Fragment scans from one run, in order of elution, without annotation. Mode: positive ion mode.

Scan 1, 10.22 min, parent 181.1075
mz <- c(164.1171, 163.1136, 145.1007, 139.0735, 136.1170, 135.1180, 135.0814, 133.0739, 130.0736, 125.0594, 123.0823, 122.1027, 121.1025, 121.0659, 120.0914, 119.0850, 111.0809, 111.0436, 109.1006, 108.0896, 107.0857, 107.0468, 106.0773, 105.0703, 97.0637, 95.0848, 94.0742, 93.0707, 91.0550, 83.0473, 81.0702, 79.0552, 77.0383, 69.0709, 69.0353, 67.0533)
intensity <- c(6, 22, 27, 15, 8, 72, 5, 6, 8, 9, 5, 7, 52, 27, 7, 27, 6, 6, 6, 14, 100, 8, 6, 23, 10, 41, 7, 88, 47, 6, 27, 34, 26, 25, 6, 15)

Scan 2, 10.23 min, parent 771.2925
mz <- c(409.2562, 379.1532, 339.1492, 338.1488, 337.1439, 306.0995, 199.0763, 175.0761, 151.0775)
intensity <- c(4, 5, 6, 30, 100, 3, 4, 22, 16)

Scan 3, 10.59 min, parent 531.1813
mz <- c(338.1453, 337.1422, 323.1072, 310.1359, 309.1429, 307.1298, 306.1253, 305.1280, 290.0778, 278.1331, 277.1158, 275.0974, 246.1111, 199.0777, 178.1025, 178.0575, 177.0549, 176.1254, 176.0814, 175.0757, 161.0654, 160.0563, 159.0831, 153.1035, 152.0823, 151.0765, 123.0375)
intensity <- c(23, 78, 4, 3, 6, 11, 28, 15, 3, 3, 6, 4, 4, 14, 3, 3, 17, 5, 7, 100, 9, 5, 4, 3, 5, 71, 3)

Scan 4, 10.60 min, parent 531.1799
mz <- c(496.2409, 369.1583, 338.1459, 337.1440, 323.1188, 322.1335, 309.1494, 307.1587, 306.2485, 306.1263, 305.1152, 291.0947, 290.0918, 277.1267, 275.1065, 274.0924, 273.0792, 246.0961, 200.0765, 199.0735, 179.0670, 178.0632, 177.0527, 176.0811, 175.0751, 161.0618, 160.0529, 152.0806, 151.0763, 145.0826, 137.0625, 136.0550, 131.1435)
intensity <- c(2, 3, 18, 75, 3, 5, 6, 8, 2, 30, 28, 3, 2, 5, 3, 8, 2, 3, 4, 23, 3, 2, 22, 7, 100, 5, 5, 9, 78, 2, 2, 7, 2)

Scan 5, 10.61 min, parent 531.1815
mz <- c(339.1492, 338.1454, 337.1433, 322.1182, 309.1479, 308.1375, 307.1301, 306.1241, 305.1179, 296.1624, 290.0988, 277.1205, 274.1134, 273.0903, 200.0781, 199.0751, 189.0942, 177.0540, 176.0788, 175.0750, 165.0888, 161.0605, 160.0496, 152.0799, 151.0755, 145.0285, 137.0610, 136.0511)
intensity <- c(2, 19, 75, 3, 8, 2, 9, 26, 18, 2, 3, 6, 5, 2, 3, 14, 2, 32, 12, 100, 2, 8, 8, 7, 87, 3, 3, 4)

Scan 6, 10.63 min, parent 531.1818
mz <- c(339.1479, 338.1475, 337.1436, 322.1164, 309.1452, 307.1299, 306.1263, 305.1201, 277.1167, 274.1046, 200.0766, 199.0757, 178.0607, 177.0553, 176.0797, 175.0758, 161.0609, 160.0513, 152.0800, 151.0753, 136.0550)
intensity <- c(3, 16, 72, 5, 5, 9, 29, 15, 7, 4, 3, 16, 3, 20, 10, 100, 6, 4, 9, 76, 4)

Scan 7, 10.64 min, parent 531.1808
mz <- c(354.0831, 339.1449, 338.3084, 338.1510, 337.1438, 323.1463, 322.1170, 309.1437, 308.1320, 307.1313, 306.1229, 305.1185, 277.1213, 274.0972, 200.0770, 199.0765, 178.0567, 177.0556, 176.0783, 175.0764, 161.0627, 160.0505, 152.0779, 151.0753, 145.0275, 136.0499, 135.0658)
intensity <- c(2, 3, 2, 16, 84, 2, 5, 10, 3, 8, 32, 25, 9, 3, 3, 21, 3, 25, 14, 94, 9, 4, 10, 100, 5, 4, 2)

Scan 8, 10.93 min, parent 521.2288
mz <- c(371.6678, 338.1456, 337.1481, 322.1412, 306.1219, 305.1128, 304.1075, 277.1206, 199.0718, 176.0775, 175.0729, 161.0550, 152.0765, 151.0752, 121.1045)
intensity <- c(7, 12, 34, 6, 7, 15, 5, 7, 12, 5, 31, 5, 14, 100, 6)

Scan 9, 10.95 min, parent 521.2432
mz <- c(338.1510, 337.1406, 322.1325, 309.1443, 306.1249, 305.1161, 275.1323, 199.1559, 199.0755, 176.0791, 175.0733, 161.0593, 152.0824, 151.0755, 149.1334)
intensity <- c(6, 35, 5, 10, 19, 17, 5, 5, 22, 8, 49, 5, 19, 100, 5)

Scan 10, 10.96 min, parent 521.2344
mz <- c(423.3506, 414.3241, 408.7360, 339.1559, 338.1523, 337.1420, 330.2660, 322.1219, 317.1441, 309.1558, 306.1288, 305.1241, 277.1194, 199.0942, 176.0789, 175.0743, 161.0661, 152.0805, 151.0763, 121.1029, 107.0462)
intensity <- c(4, 4, 4, 5, 7, 28, 4, 4, 3, 7, 8, 10, 5, 9, 7, 38, 5, 5, 100, 8, 4)

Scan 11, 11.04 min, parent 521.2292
mz <- c(465.3441, 438.2953, 411.1977, 388.1729, 338.1414, 337.2774, 337.1423, 336.1279, 335.2106, 322.1187, 309.1764, 309.1430, 308.1408, 307.1349, 306.1252, 305.1160, 304.1021, 277.1181, 217.1222, 200.0819, 199.0743, 177.1089, 176.0781, 175.0756, 161.0628, 152.0782, 151.0756, 136.0553, 121.0990, 95.0848, 93.0725)
intensity <- c(3, 3, 3, 3, 16, 3, 75, 3, 3, 6, 4, 3, 3, 4, 22, 17, 4, 5, 3, 3, 19, 5, 10, 65, 6, 15, 100, 3, 7, 3, 9)

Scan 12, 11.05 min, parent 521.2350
mz <- c(411.7195, 368.7356, 339.1521, 338.1443, 337.2728, 337.1422, 336.1415, 323.1274, 322.1201, 310.1469, 309.1410, 307.2062, 307.1308, 306.1233, 305.1211, 278.1202, 277.1195, 275.1071, 274.0988, 199.1442, 199.0750, 176.0773, 175.0765, 165.0892, 161.0610, 160.0498, 159.0748, 152.0773, 151.0762, 145.0683, 136.0517, 121.0999, 121.0662, 107.0460, 93.0673)
intensity <- c(4, 4, 4, 19, 5, 77, 6, 3, 6, 4, 6, 4, 6, 31, 22, 3, 6, 3, 4, 3, 25, 10, 77, 5, 4, 4, 4, 12, 100, 3, 7, 4, 4, 4, 9)

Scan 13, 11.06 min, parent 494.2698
mz <- c(328.2883, 328.1899, 266.1856, 219.1275, 162.1200, 148.1100, 145.1233)
intensity <- c(42, 100, 40, 49, 46, 43, 40)

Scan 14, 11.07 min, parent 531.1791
mz <- c(391.2777, 338.1508, 337.1438, 322.1165, 315.1705, 309.1451, 309.1116, 307.1252, 306.1267, 305.1227, 291.1007, 290.1148, 277.1248, 199.0777, 178.0576, 177.0553, 176.0788, 175.0750, 173.1121, 163.0771, 161.0620, 160.0465, 152.0811, 151.0755, 107.0472)
intensity <- c(5, 22, 85, 7, 5, 5, 5, 13, 34, 19, 6, 6, 6, 22, 5, 29, 20, 100, 6, 8, 14, 9, 10, 84, 9)

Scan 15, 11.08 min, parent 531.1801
mz <- c(509.2563, 339.1456, 338.1423, 337.2451, 337.1434, 309.1393, 307.1365, 306.1234, 305.2056, 305.1150, 291.1091, 290.1221, 288.1506, 277.1184, 274.1028, 247.1178, 246.1082, 200.0785, 199.0779, 184.0702, 181.0892, 178.0590, 177.0564, 176.0771, 175.0763, 161.0564, 160.0487, 152.0776, 151.0750, 136.0571, 93.0703, 89.9493)
intensity <- c(3, 4, 25, 4, 70, 3, 10, 38, 3, 18, 3, 5, 3, 7, 4, 3, 4, 6, 15, 7, 4, 4, 20, 14, 87, 13, 5, 12, 100, 6, 3, 4)

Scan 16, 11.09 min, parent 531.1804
mz <- c(338.1467, 337.1431, 322.1160, 309.2110, 309.1430, 307.1309, 306.2507, 306.1251, 305.1155, 290.0964, 278.1281, 277.1239, 274.0953, 200.0778, 199.0748, 187.0840, 184.0769, 177.0546, 176.0793, 175.0760, 174.0597, 173.0576, 161.0596, 160.0496, 153.0744, 152.0772, 151.0757, 139.0466, 136.0525)
intensity <- c(16, 83, 6, 3, 11, 10, 2, 35, 20, 3, 4, 7, 4, 7, 21, 3, 3, 25, 15, 100, 2, 2, 6, 6, 3, 9, 89, 2, 5)

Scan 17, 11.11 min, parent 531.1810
mz <- c(339.1589, 338.1495, 337.1421, 322.1201, 309.1484, 307.1276, 306.1254, 305.1151, 294.1197, 291.1595, 277.1162, 274.0977, 246.0993, 200.0830, 199.0723, 178.0539, 177.0541, 176.0845, 175.0745, 161.0610, 160.0532, 153.0807, 152.0782, 151.0750, 145.0239, 136.0501)
intensity <- c(3, 16, 82, 5, 6, 8, 32, 29, 2, 2, 11, 3, 2, 2, 18, 4, 21, 11, 100, 8, 5, 3, 10, 91, 3, 7)

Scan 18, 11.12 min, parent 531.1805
mz <- c(339.1483, 338.1479, 337.1429, 322.1223, 309.1508, 307.1242, 306.1216, 305.1182, 291.0928, 277.1227, 274.0973, 200.0746, 199.0736, 184.0781, 181.0816, 178.0601, 177.0545, 176.0794, 175.0758, 165.0842, 161.0611, 160.0478, 159.0771, 152.0799, 151.0757, 136.0504)
intensity <- c(3, 13, 68, 5, 3, 10, 30, 19, 3, 9, 3, 3, 21, 3, 2, 2, 22, 8, 100, 3, 5, 8, 2, 8, 83, 6)

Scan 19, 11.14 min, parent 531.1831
mz <- c(356.7326, 339.1854, 339.1440, 338.1461, 337.1421, 322.1296, 309.1442, 307.1227, 306.1239, 305.1186, 291.0997, 277.1224, 274.0997, 199.0770, 184.0672, 181.0813, 178.0588, 177.0554, 176.0782, 175.0758, 162.0640, 161.0579, 160.0491, 152.0811, 151.0749, 145.0330, 136.0498, 104.1072)
intensity <- c(2, 3, 4, 14, 72, 5, 8, 6, 29, 20, 2, 5, 3, 15, 2, 2, 3, 23, 15, 100, 2, 11, 3, 7, 95, 2, 4, 3)

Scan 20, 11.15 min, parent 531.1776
mz <- c(452.2248, 339.1461, 338.1472, 337.1429, 323.1559, 322.1204, 309.1447, 307.1247, 306.1207, 305.1171, 291.1045, 277.1203, 275.1004, 274.1036, 201.1028, 200.0719, 199.0766, 184.0703, 178.0555, 177.0561, 176.0773, 175.0760, 161.0592, 160.0523, 152.0821, 151.0765, 145.0244, 136.0555, 104.1078, 91.0508)
intensity <- c(3, 3, 13, 56, 3, 6, 7, 9, 35, 20, 3, 9, 5, 4, 3, 4, 22, 8, 3, 21, 9, 100, 9, 6, 12, 85, 4, 4, 3, 3)

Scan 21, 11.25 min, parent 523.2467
mz <- c(358.2340, 339.1621, 338.2017, 338.1475, 337.2984, 337.1414, 323.1264, 307.1233, 306.1210, 305.1259, 290.0891, 278.1389, 276.1166, 199.0665, 183.0753, 176.0814, 175.0751, 161.0539, 151.0761, 136.0541)
intensity <- c(6, 5, 7, 44, 6, 100, 6, 15, 28, 20, 10, 8, 5, 9, 6, 11, 98, 10, 75, 6)

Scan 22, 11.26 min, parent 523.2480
mz <- c(350.1660, 339.1531, 338.1479, 337.1433, 323.1795, 322.1179, 309.1564, 307.1263, 306.1196, 305.1194, 277.1205, 199.0782, 177.0833, 176.0800, 175.0755, 161.0597, 160.0474, 152.0778, 151.0766, 133.0579, 123.1140)
intensity <- c(5, 7, 30, 100, 6, 7, 7, 11, 42, 16, 9, 18, 5, 10, 85, 20, 6, 12, 87, 6, 6)

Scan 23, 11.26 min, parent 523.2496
mz <- c(338.1430, 337.1446, 309.1531, 306.1220, 305.1190, 273.0835, 246.1073, 200.0901, 199.1161, 199.0747, 195.1300, 176.1009, 175.0759, 160.0466, 152.0793, 151.0752, 107.1097, 95.0824, 81.0672, 71.9080)
intensity <- c(20, 100, 6, 40, 28, 10, 6, 8, 6, 17, 6, 11, 87, 5, 14, 90, 5, 7, 8, 6)

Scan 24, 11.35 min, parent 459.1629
mz <- c(386.8966, 338.1439, 337.1429, 322.1135, 309.1365, 307.1227, 306.1230, 305.1133, 290.0950, 277.1591, 277.1217, 276.1477, 275.1086, 274.0933, 199.0749, 177.0926, 176.0830, 175.0756, 168.0581, 160.0497, 159.0780, 152.0770, 151.0755, 136.0520)
intensity <- c(6, 15, 62, 9, 10, 11, 25, 26, 10, 10, 8, 6, 7, 9, 24, 5, 11, 100, 5, 10, 6, 6, 63, 9)

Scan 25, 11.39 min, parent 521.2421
mz <- c(404.2153, 349.1295, 338.1418, 337.1400, 336.1573, 307.1229, 306.1241, 305.1241, 278.1284, 277.8292, 277.1172, 199.0739, 175.1361, 175.0757, 152.0754, 151.0748, 137.0544, 121.1031)
intensity <- c(5, 4, 7, 31, 5, 6, 21, 9, 4, 4, 5, 13, 5, 28, 9, 100, 6, 6)

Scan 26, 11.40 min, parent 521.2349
mz <- c(501.2877, 492.6800, 339.1368, 338.1457, 337.1438, 309.1538, 306.1253, 305.1213, 298.1530, 291.1039, 287.7400, 278.1530, 277.1148, 199.0760, 176.0810, 175.0793, 152.0730, 151.0763, 136.0518, 105.0704, 93.0745)
intensity <- c(3, 4, 4, 11, 37, 5, 21, 13, 4, 3, 4, 5, 4, 14, 9, 36, 5, 100, 4, 5, 5)

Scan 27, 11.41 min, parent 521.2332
mz <- c(339.1913, 339.1491, 338.1557, 337.1437, 322.1171, 309.1445, 306.1216, 305.1213, 290.0865, 274.1187, 201.0860, 200.0827, 199.0715, 176.0807, 175.0762, 171.0905, 161.0574, 160.0478, 152.0773, 151.0749, 136.0494, 121.0959, 93.0714)
intensity <- c(5, 5, 7, 27, 4, 4, 9, 14, 5, 3, 3, 3, 11, 5, 32, 4, 6, 6, 11, 100, 3, 4, 6)

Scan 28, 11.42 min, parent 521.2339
mz <- c(421.3112, 338.1528, 337.1447, 335.1423, 317.0663, 309.1519, 309.1048, 307.1320, 306.1301, 305.1180, 277.1245, 274.0953, 199.0744, 191.0697, 176.0774, 175.0754, 161.0613, 152.0796, 151.0753, 136.0498, 121.1047, 111.0881)
intensity <- c(2, 10, 36, 3, 3, 5, 3, 4, 19, 9, 4, 4, 12, 3, 5, 36, 4, 16, 100, 5, 2, 3)

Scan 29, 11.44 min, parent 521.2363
mz <- c(339.1587, 338.1481, 337.1422, 322.1231, 309.1457, 306.1226, 305.1203, 293.2409, 278.1289, 277.1157, 274.0873, 199.0765, 176.0749, 175.0760, 167.1122, 161.0623, 160.0465, 152.0790, 151.0748, 136.0483)
intensity <- c(5, 3, 32, 2, 4, 13, 12, 2, 3, 3, 2, 12, 4, 26, 2, 5, 5, 9, 100, 5)

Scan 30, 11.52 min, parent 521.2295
mz <- c(339.1377, 338.1465, 337.1433, 336.1269, 322.1410, 321.2351, 310.1303, 309.1521, 307.1328, 306.1187, 305.1172, 292.1934, 279.2358, 278.1661, 277.1237, 274.0992, 200.0831, 199.0760, 181.0975, 176.0823, 175.0759, 161.0642, 160.0555, 152.0771, 151.0761, 136.0494, 121.1024, 93.0691)
intensity <- c(3, 9, 46, 6, 3, 2, 3, 8, 4, 22, 21, 2, 2, 3, 5, 5, 3, 15, 2, 9, 58, 10, 2, 6, 100, 5, 7, 4)

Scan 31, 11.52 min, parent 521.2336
mz <- c(339.2034, 338.1462, 337.2536, 337.1420, 336.1686, 336.1260, 322.1205, 310.1548, 309.1434, 307.1290, 306.1240, 305.1219, 278.1210, 277.1385, 246.0977, 200.0795, 199.0756, 176.0804, 175.0766, 161.0592, 160.0555, 152.0786, 151.0762, 136.0534, 121.1025, 93.0675)
intensity <- c(3, 9, 2, 46, 3, 5, 5, 4, 5, 7, 25, 15, 4, 3, 2, 3, 18, 11, 38, 4, 3, 9, 100, 3, 5, 3)

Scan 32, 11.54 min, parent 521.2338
mz <- c(339.1434, 338.1456, 337.1431, 336.1395, 323.1099, 322.1184, 309.1456, 307.1355, 306.1252, 305.1648, 305.1135, 291.1016, 278.1234, 277.1210, 274.0994, 273.0910, 246.0952, 200.0848, 199.0741, 176.1125, 176.0777, 175.0749, 161.0570, 160.0487, 152.0774, 151.0758, 136.0519, 121.1013, 93.0691)
intensity <- c(3, 11, 61, 4, 2, 4, 6, 5, 24, 6, 20, 2, 3, 5, 3, 2, 2, 3, 20, 4, 10, 58, 6, 4, 8, 100, 6, 7, 4)

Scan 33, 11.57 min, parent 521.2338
mz <- c(502.2703, 339.1609, 338.1468, 337.1417, 336.1465, 322.1130, 309.1968, 309.1448, 307.1266, 306.1237, 305.1173, 292.1467, 290.0898, 278.1355, 277.1163, 274.0944, 246.0972, 200.0789, 199.0737, 191.1142, 176.1136, 176.0807, 175.0748, 161.0613, 160.0508, 152.0786, 151.0746, 139.1071, 136.0571, 121.1019, 107.0558, 93.0722)
intensity <- c(2, 2, 15, 62, 6, 3, 3, 9, 11, 37, 18, 2, 2, 2, 6, 3, 2, 3, 22, 2, 3, 11, 66, 6, 5, 8, 100, 2, 6, 6, 2, 4)

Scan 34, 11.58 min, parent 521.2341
mz <- c(403.2228, 363.1749, 338.1451, 337.7433, 337.1433, 336.1346, 323.1167, 322.1175, 311.1183, 309.1385, 308.1074, 307.1287, 306.1275, 305.1155, 291.1294, 290.1110, 279.0962, 278.1214, 277.1209, 274.0913, 273.0877, 200.0826, 199.0761, 184.0565, 176.0752, 175.0750, 173.0544, 171.0813, 161.0621, 152.0800, 151.0757, 136.0544, 121.0968, 95.0839, 93.0697)
intensity <- c(3, 3, 9, 3, 64, 6, 4, 5, 4, 6, 2, 7, 28, 22, 3, 2, 3, 3, 7, 4, 3, 3, 20, 2, 7, 72, 3, 3, 5, 9, 100, 7, 5, 3, 5)

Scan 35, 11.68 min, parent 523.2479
mz <- c(484.3084, 448.1619, 375.2298, 339.1450, 338.1458, 337.1457, 329.6921, 306.1242, 305.1119, 291.1035, 274.0891, 251.0946, 200.0755, 199.0737, 176.0810, 175.0750, 161.0557, 152.0840, 151.0742, 136.0469, 81.0850, 81.0675)
intensity <- c(5, 5, 4, 4, 22, 61, 4, 20, 24, 4, 4, 4, 5, 16, 9, 63, 6, 7, 100, 6, 6, 5)

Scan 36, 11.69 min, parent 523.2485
mz <- c(357.1274, 339.1511, 338.1465, 337.1406, 322.1317, 309.1504, 307.1310, 306.1268, 305.1163, 292.1042, 278.1213, 277.1182, 274.1057, 200.0782, 199.0765, 176.0778, 175.0753, 169.1221, 161.0580, 160.0497, 152.0834, 151.0768, 136.0536, 133.0598)
intensity <- c(3, 5, 15, 90, 6, 6, 6, 45, 23, 4, 5, 7, 4, 6, 22, 10, 90, 4, 7, 3, 11, 100, 4, 4)

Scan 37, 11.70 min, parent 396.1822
mz <- c(318.1826, 317.2067, 315.2279, 199.1061, 181.1629, 181.0861, 164.0779, 163.0760, 151.0703, 135.0831, 117.0668, 107.0834, 77.0374)
intensity <- c(5, 6, 6, 11, 5, 27, 17, 100, 6, 17, 11, 9, 6)

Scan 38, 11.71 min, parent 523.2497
mz <- c(339.1531, 338.1456, 337.1420, 322.1166, 310.1487, 309.1494, 307.1288, 306.2106, 306.1226, 305.1163, 277.1232, 274.0943, 258.0849, 247.1486, 246.1092, 236.8035, 200.0786, 199.0776, 177.0936, 176.0813, 175.0764, 174.0635, 169.1181, 163.0737, 161.0616, 160.0485, 152.0799, 151.0760, 136.0522, 123.1154, 116.8730, 95.0870)
intensity <- c(4, 22, 91, 6, 3, 6, 5, 3, 36, 27, 6, 3, 2, 2, 2, 2, 2, 18, 4, 9, 88, 2, 2, 2, 5, 3, 8, 100, 8, 4, 2, 2)

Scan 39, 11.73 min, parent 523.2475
mz <- c(339.1471, 338.1454, 337.1412, 327.1268, 323.1251, 322.1252, 310.1387, 309.1443, 308.2074, 307.1307, 306.3006, 306.1206, 305.1174, 290.0905, 278.1264, 277.1292, 274.0901, 200.0823, 199.0756, 195.1311, 184.0497, 176.0789, 175.0752, 161.0622, 160.0575, 153.0708, 152.0831, 151.0758, 137.0568, 136.0506, 123.1181, 91.0500, 81.0688, 79.0781, 79.0540)
intensity <- c(5, 28, 100, 3, 4, 4, 4, 8, 3, 7, 3, 39, 26, 5, 5, 8, 4, 7, 23, 3, 4, 14, 75, 11, 5, 3, 6, 96, 4, 9, 5, 3, 6, 3, 3)

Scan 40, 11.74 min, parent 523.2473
mz <- c(361.2071, 339.1837, 339.1418, 338.1433, 337.1427, 323.0995, 322.1226, 320.1582, 319.1222, 313.1350, 309.1404, 307.1338, 306.1267, 305.1136, 290.0929, 277.2016, 277.1216, 275.0992, 274.1051, 200.0762, 199.0732, 197.1599, 176.0755, 175.0765, 163.0714, 161.0612, 160.0498, 152.0901, 151.0745, 136.0525, 133.0611, 130.0708, 123.1160)
intensity <- c(3, 4, 3, 27, 73, 3, 5, 3, 3, 3, 6, 5, 33, 36, 6, 3, 5, 3, 3, 5, 24, 3, 8, 79, 3, 13, 5, 4, 100, 7, 4, 3, 3)

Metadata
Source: Eremophila arachnoides
Acquired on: micrOTOF-Q II
Study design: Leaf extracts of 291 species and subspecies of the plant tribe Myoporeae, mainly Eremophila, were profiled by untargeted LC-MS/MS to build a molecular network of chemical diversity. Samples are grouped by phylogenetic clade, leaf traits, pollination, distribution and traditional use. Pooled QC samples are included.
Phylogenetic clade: h3
Setting: eremean
Material: leaf extract
Study: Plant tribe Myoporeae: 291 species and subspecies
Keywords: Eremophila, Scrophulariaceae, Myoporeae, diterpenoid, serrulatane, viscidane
